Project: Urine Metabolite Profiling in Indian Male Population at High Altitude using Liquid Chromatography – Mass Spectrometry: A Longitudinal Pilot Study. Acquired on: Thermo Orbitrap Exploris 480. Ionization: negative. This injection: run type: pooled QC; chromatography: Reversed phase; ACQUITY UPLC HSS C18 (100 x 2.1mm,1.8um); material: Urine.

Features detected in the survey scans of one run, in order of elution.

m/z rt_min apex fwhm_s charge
586.9034 0.62 2.5e6 4 -
174.9556 0.63 1.7e7 8 -
114.9886 0.63 1.0e7 6 1
146.9609 0.63 2.8e6 8 -
470.9029 0.65 6.7e6 4 1
126.0307 0.65 4.8e6 10 -
454.9256 0.65 4.3e6 4 -
244.9633 0.65 4.1e6 6 1
540.9106 0.65 2.8e6 4 1
426.9306 0.65 2.5e6 5 -
408.9326 0.67 2.0e7 4 -
130.9834 0.67 9.8e6 8 1
159.9789 0.67 8.0e6 7 1
340.9453 0.67 7.2e6 4 -
590.9002 0.67 3.6e6 3 1
228.9629 0.68 5.5e6 3 -
164.9346 0.70 2.0e7 3 -
216.9184 0.72 1.2e7 3 -
276.8466 0.72 1.2e7 3 -
260.8820 0.72 1.1e7 3 -
358.8492 0.72 5.8e6 3 -
164.9566 0.72 5.3e6 3 -
396.8051 0.72 4.5e6 3 -
276.8561 0.72 3.4e6 3 -
154.9185 0.73 1.1e7 5 -
154.0619 0.73 1.1e7 5 1
193.0349 0.73 8.6e6 5 -
216.9279 0.73 7.3e6 3 -
132.9461 0.73 6.4e6 4 -
198.9174 0.73 6.0e6 3 -
176.9002 0.73 4.7e6 5 -
156.9155 0.73 4.0e6 5 -
336.8866 0.73 2.6e6 6 -
234.8587 0.75 4.2e6 4 -
312.8328 0.75 2.9e6 5 -
250.8326 0.75 2.6e6 4 -
154.9279 0.77 1.1e7 7 -
117.0192 0.77 3.9e6 4 -
156.9249 0.77 3.9e6 6 -
234.8682 0.77 2.9e6 4 -
236.8558 0.77 2.9e6 4 -
108.9019 0.77 2.8e6 4 -
149.0451 0.78 1.9e7 4 -
154.0619 0.78 1.3e7 4 -
119.9469 0.78 9.8e6 4 -
177.0399 0.78 4.6e6 4 -
132.0300 0.78 4.3e6 3 -
192.9880 0.78 4.3e6 4 -
121.9439 0.78 2.9e6 4 -
187.0374 0.80 1.4e7 4 -
217.0478 0.80 1.3e7 5 -
173.0081 0.80 9.5e6 3 -
119.0345 0.80 8.8e6 4 -
245.0426 0.80 5.2e6 6 -
191.0555 0.80 5.1e6 6 -
144.0301 0.80 5.0e6 4 -
219.0449 0.80 4.7e6 5 -
145.0616 0.80 4.3e6 6 -
189.0344 0.80 4.1e6 6 -
157.0269 0.80 2.8e6 5 -
229.0478 0.80 2.8e6 6 -
187.0188 0.80 2.5e6 6 -
256.0586 0.82 1.9e7 4 1
150.0486 0.82 8.5e6 5 -
347.0739 0.82 7.9e6 5 -
132.0300 0.82 7.8e6 3 -
185.0217 0.82 7.7e6 5 -
126.9048 0.82 6.9e6 5 -
136.0330 0.82 6.1e6 7 -
157.0363 0.82 5.8e6 5 -
211.0276 0.82 4.1e6 5 -
196.0538 0.82 4.0e6 8 -
254.9810 0.82 3.6e6 8 -
149.0089 0.82 3.5e6 7 -
124.0072 0.82 3.4e6 8 -
275.0531 0.82 3.3e6 5 -
105.0192 0.82 3.3e6 6 -
259.0929 0.82 3.1e6 5 -
152.9860 0.82 2.7e6 4 -
349.0710 0.82 2.5e6 4 -
144.0299 0.83 2.0e7 3 -
209.0660 0.83 1.7e7 4 -
151.0608 0.83 1.6e7 6 -
177.0400 0.83 1.5e7 4 -
163.0244 0.83 1.5e7 4 -
126.0195 0.83 1.2e7 5 -
133.0140 0.83 1.1e7 4 -
439.0845 0.83 1.0e7 4 1
117.0192 0.83 1.0e7 5 -
300.0386 0.83 9.2e6 6 1
131.0347 0.83 8.1e6 6 -
258.0742 0.83 7.6e6 5 -
351.0558 0.83 6.8e6 4 -
290.0873 0.83 6.6e6 11 -
239.9999 0.83 6.5e6 4 -
269.0538 0.83 6.4e6 4 -
308.0979 0.83 6.1e6 6 1
181.0712 0.83 5.8e6 10 -
132.9963 0.83 5.8e6 5 -
404.1033 0.83 4.9e6 3 -
176.0381 0.83 4.8e6 6 -
361.0896 0.83 4.8e6 6 -
201.0530 0.83 4.6e6 4 -
189.0877 0.83 4.5e6 6 -
233.0772 0.83 3.7e6 4 -
287.0513 0.83 2.9e6 4 -
260.0713 0.83 2.7e6 4 -
201.0343 0.83 2.7e6 4 -
632.2023 0.83 2.6e6 11 -
293.0538 0.85 1.0e7 4 -
161.0451 0.85 8.8e6 17 -
165.0763 0.85 8.7e6 5 -
146.0456 0.85 7.9e6 4 -
259.0563 0.85 7.8e6 4 -
196.0721 0.85 6.9e6 4 -
199.0373 0.85 6.8e6 6 -
367.0264 0.85 6.1e6 4 -
227.1142 0.85 5.9e6 4 -
226.9957 0.85 5.6e6 3 -
103.0036 0.85 5.2e6 4 -
193.0711 0.85 4.1e6 7 -
203.1031 0.85 3.7e6 5 -
387.1132 0.85 3.7e6 4 -
339.0921 0.85 3.6e6 4 -
439.0749 0.85 3.3e6 3 -
193.0170 0.85 3.1e6 5 -
183.0060 0.85 2.9e6 5 -
341.1078 0.85 2.7e6 3 -
126.0307 0.86 1.6e7 7 -
232.0931 0.86 7.1e6 5 -
281.0263 0.86 3.1e6 7 -
171.0770 0.86 2.9e6 5 -
355.0536 0.86 2.7e6 6 -
310.9683 0.88 7.6e6 7 -
118.0508 0.88 3.1e6 12 -
130.9984 0.90 1.2e7 6 -
226.3888 0.90 8.5e6 6 -
114.0195 0.90 4.7e6 11 -
695.1865 0.90 3.6e6 4 -
207.0503 0.90 3.4e6 12 -
122.0246 0.91 1.8e7 6 -
163.0607 0.91 1.6e7 8 1
196.0274 0.91 7.2e6 6 -
165.0222 0.91 3.6e6 5 -
248.0227 0.91 3.5e6 9 -
673.2291 0.91 2.9e6 12 1
250.0383 0.91 2.8e6 6 -
229.0822 0.91 2.6e6 8 -
271.0564 0.93 1.6e7 4 -
289.0669 0.93 1.5e7 7 -
146.0456 0.93 1.5e7 5 -
175.0719 0.93 1.3e7 4 -
124.9912 0.93 1.2e7 5 -
339.0316 0.93 1.2e7 4 -
194.9459 0.93 9.3e6 5 -
132.0663 0.93 7.1e6 4 -
187.1082 0.93 5.6e6 7 -
226.0116 0.93 5.3e6 3 -
310.9776 0.93 5.3e6 6 -
201.1239 0.93 4.7e6 6 -
539.1368 0.93 4.5e6 10 -
176.9355 0.93 4.3e6 10 -
149.0088 0.93 4.1e6 3 -
197.0215 0.93 3.7e6 6 -
172.0722 0.93 3.7e6 5 -
137.0353 0.93 3.0e6 9 -
601.1385 0.93 2.9e6 5 -
261.0719 0.93 2.8e6 7 -
159.0771 0.93 2.5e6 7 -
341.0379 0.95 1.9e7 5 1
159.0294 0.95 1.7e7 4 -
130.0507 0.95 1.1e7 6 -
185.0562 0.95 9.2e6 4 -
156.0299 0.95 7.6e6 4 -
467.0896 0.95 7.3e6 5 -
217.0823 0.95 7.0e6 4 -
158.0454 0.95 6.8e6 8 -
216.9182 0.95 4.8e6 4 -
365.0763 0.95 4.2e6 3 -
155.0095 0.95 3.7e6 3 -
217.0347 0.95 3.6e6 6 -
227.0667 0.95 3.5e6 4 -
601.1258 0.95 3.4e6 7 -
172.0610 0.95 3.2e6 5 -
254.0155 0.95 3.2e6 4 -
436.9986 0.95 2.8e6 4 -
215.0143 0.95 2.8e6 4 -
141.0191 0.95 2.6e6 4 -
388.0544 0.95 2.6e6 5 -
130.0393 0.95 2.5e6 5 -
153.0302 0.96 2.0e7 6 1
194.9268 0.96 1.9e7 3 -
124.0072 0.96 1.8e7 4 -
281.0537 0.96 1.6e7 6 1
177.0400 0.96 1.5e7 6 -
278.0873 0.96 8.2e6 4 -
387.0340 0.96 7.8e6 4 -
363.0104 0.96 6.2e6 4 -
116.0351 0.96 6.1e6 4 -
487.1302 0.96 5.1e6 4 -
